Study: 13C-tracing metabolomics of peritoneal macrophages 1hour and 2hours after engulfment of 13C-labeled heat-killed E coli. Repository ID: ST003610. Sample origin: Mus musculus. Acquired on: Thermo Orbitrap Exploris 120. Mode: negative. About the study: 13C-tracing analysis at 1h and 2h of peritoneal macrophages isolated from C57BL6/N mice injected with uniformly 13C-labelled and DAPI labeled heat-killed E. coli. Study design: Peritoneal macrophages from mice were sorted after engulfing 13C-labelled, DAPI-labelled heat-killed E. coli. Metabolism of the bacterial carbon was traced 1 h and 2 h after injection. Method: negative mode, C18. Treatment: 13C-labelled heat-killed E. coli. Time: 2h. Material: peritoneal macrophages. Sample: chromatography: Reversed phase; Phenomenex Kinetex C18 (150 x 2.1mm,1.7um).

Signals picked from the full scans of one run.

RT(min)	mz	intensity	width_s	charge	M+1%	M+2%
2.71	342.173	1.9e5	2	-	-	-
2.71	761.516	1.6e5	6	1	77	-
2.71	169.834	1.4e5	9	-	-	-
2.71	568.364	1.3e5	8	-	-	-
2.71	451.291	1.3e5	6	-	-	-
2.71	547.235	1.2e5	6	-	-	-
2.71	813.546	1.1e5	5	-	-	-
2.71	713.426	1.1e5	3	-	-	-
2.71	845.632	1.1e5	4	-	-	-
2.71	674.972	1.0e5	2	-	-	-
2.71	365.234	9.8e4	4	-	-	-
2.71	144.041	9.8e4	2	-	-	-
2.71	586.532	9.4e4	2	-	-	-
2.71	513.303	7.6e4	2	-	-	-
2.71	114.949	7.5e4	5	-	-	-
2.71	367.216	7.4e4	2	-	-	-
2.71	583.513	5.4e5	3	1	54	-
2.71	389.296	4.7e5	4	-	-	-
2.71	91.317	3.3e5	9	-	-	-
2.71	488.271	2.6e5	12	-	-	-
2.71	389.283	1.8e5	4	-	-	-
2.71	611.329	1.8e5	6	-	-	-
2.71	847.566	1.4e5	3	-	-	-
2.71	447.245	1.4e5	6	-	-	-
2.71	773.633	1.3e5	6	-	-	-
2.71	726.500	1.2e5	5	-	-	-
2.71	846.560	1.1e5	6	-	-	-
2.71	779.576	1.1e5	2	-	-	-
2.71	256.236	1.0e5	2	-	-	-
2.71	648.308	8.4e4	2	-	-	-
2.71	798.557	8.2e4	1	-	-	-
2.71	869.611	7.8e4	2	-	-	-
2.72	409.291	2.8e5	26	-	-	-
2.72	837.547	1.9e5	4	-	-	-
2.72	125.899	1.3e5	5	-	-	-
2.72	822.559	1.3e5	4	-	-	-
2.72	899.494	1.1e5	4	-	-	-
2.72	405.286	9.5e4	3	-	-	-
2.72	237.099	7.7e4	2	-	-	-
2.73	389.324	5.1e5	5	-	-	-
